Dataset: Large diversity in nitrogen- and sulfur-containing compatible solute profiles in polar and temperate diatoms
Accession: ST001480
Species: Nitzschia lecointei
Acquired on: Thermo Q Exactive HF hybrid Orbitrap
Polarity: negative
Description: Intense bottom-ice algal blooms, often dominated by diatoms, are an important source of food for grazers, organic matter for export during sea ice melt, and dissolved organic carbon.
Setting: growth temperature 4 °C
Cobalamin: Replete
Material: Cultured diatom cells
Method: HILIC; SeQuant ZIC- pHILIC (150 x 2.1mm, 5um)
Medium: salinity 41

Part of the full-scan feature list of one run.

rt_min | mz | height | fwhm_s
0.87 | 110.035 | 1.7e5 | 16
0.87 | 161.913 | 9.4e4 | 10
0.89 | 107.035 | 6.1e5 | 5
0.89 | 120.056 | 3.6e5 | 5
0.89 | 121.051 | 3.1e5 | 4
0.89 | 206.163 | 1.0e5 | 6
0.90 | 249.970 | 3.1e5 | 42
0.90 | 72.992 | 1.6e5 | 46
0.92 | 61.027 | 3.1e5 | 23
0.92 | 109.941 | 1.2e5 | 30
0.92 | 114.055 | 9.4e4 | 7
0.94 | 61.115 | 4.6e5 | 22
0.94 | 146.024 | 1.2e5 | 6
0.95 | 102.055 | 1.9e5 | 39
0.97 | 60.957 | 2.6e5 | 18
0.98 | 136.891 | 1.2e5 | 27
1.00 | 130.040 | 3.0e5 | 6
1.00 | 61.004 | 2.8e5 | 23
1.00 | 171.067 | 2.3e5 | 8
1.00 | 227.481 | 2.1e5 | 18
1.03 | 61.002 | 4.5e5 | 10
1.04 | 74.024 | 1.2e5 | 6
1.04 | 95.024 | 1.0e5 | 9
1.06 | 213.074 | 2.7e5 | 7
1.06 | 163.062 | 1.4e5 | 8
1.07 | 91.021 | 2.7e5 | 34
1.07 | 115.039 | 8.7e4 | 9
1.09 | 61.027 | 2.9e5 | 6
1.09 | 99.019 | 9.4e4 | 6
1.11 | 61.036 | 2.2e5 | 62
1.11 | 168.049 | 9.0e4 | 8
1.12 | 206.163 | 8.9e4 | 12
1.14 | 227.478 | 1.9e5 | 14
1.17 | 60.957 | 3.3e5 | 22
1.20 | 227.473 | 1.9e5 | 18
1.22 | 146.965 | 4.8e5 | 87
1.25 | 167.057 | 1.1e5 | 5
1.26 | 165.019 | 3.5e5 | 38
1.26 | 61.027 | 3.0e5 | 14
1.26 | 107.024 | 1.3e5 | 44
1.26 | 109.941 | 1.1e5 | 9
1.26 | 115.039 | 9.6e4 | 6
1.28 | 80.011 | 1.3e5 | 10
1.29 | 92.024 | 6.3e5 | 6
1.29 | 145.051 | 5.0e5 | 12
1.29 | 120.056 | 4.5e5 | 10
1.29 | 136.051 | 4.1e5 | 10
1.29 | 118.040 | 3.5e5 | 10
1.29 | 111.055 | 3.4e5 | 7
1.29 | 105.045 | 3.4e5 | 9
1.29 | 68.013 | 3.3e5 | 18
1.29 | 123.055 | 3.3e5 | 12
1.29 | 148.051 | 2.5e5 | 15
1.29 | 130.040 | 2.4e5 | 10
1.29 | 150.066 | 2.0e5 | 18
1.29 | 162.067 | 1.7e5 | 9
1.31 | 89.023 | 1.1e5 | 8
1.33 | 227.201 | 1.4e5 | 23
1.34 | 61.005 | 2.2e5 | 24
1.36 | 92.024 | 6.4e5 | 4
1.36 | 95.024 | 2.1e5 | 17
1.36 | 111.019 | 1.3e5 | 10
1.37 | 61.115 | 5.1e5 | 11
1.42 | 61.027 | 2.6e5 | 8
1.44 | 100.985 | 1.4e5 | 61
1.44 | 87.008 | 1.2e5 | 20
1.44 | 157.012 | 1.1e5 | 9
1.44 | 74.024 | 1.0e5 | 11
1.45 | 214.080 | 2.5e5 | 34
1.47 | 61.010 | 1.9e5 | 22
1.50 | 109.941 | 9.2e4 | 10
1.51 | 206.163 | 1.3e5 | 15
1.53 | 167.057 | 1.2e5 | 8
1.56 | 60.869 | 4.4e5 | 15
1.56 | 61.115 | 4.4e5 | 14
1.56 | 146.024 | 1.1e5 | 11
1.57 | 111.055 | 3.1e5 | 12
1.57 | 61.027 | 2.8e5 | 8
1.57 | 157.051 | 2.2e5 | 11
1.57 | 115.039 | 1.2e5 | 9
1.57 | 239.140 | 1.1e5 | 37
1.59 | 61.010 | 1.6e5 | 12
1.61 | 293.176 | 1.1e5 | 14
1.62 | 214.081 | 2.6e5 | 17
1.62 | 117.018 | 1.5e5 | 44
1.62 | 72.992 | 1.2e5 | 15
1.62 | 173.083 | 8.7e4 | 6
1.64 | 157.015 | 5.4e5 | 47
1.64 | 368.977 | 4.6e5 | 6
1.64 | 477.305 | 2.5e5 | 6
1.64 | 186.078 | 2.1e5 | 9
1.64 | 124.051 | 1.7e5 | 18
1.64 | 147.067 | 1.5e5 | 13
1.64 | 159.067 | 1.5e5 | 12
1.64 | 146.072 | 1.4e5 | 10
1.64 | 107.024 | 1.2e5 | 11
1.64 | 162.067 | 1.2e5 | 14
1.64 | 89.023 | 9.6e4 | 6
1.65 | 412.967 | 4.8e5 | 6
1.65 | 268.983 | 4.3e5 | 6
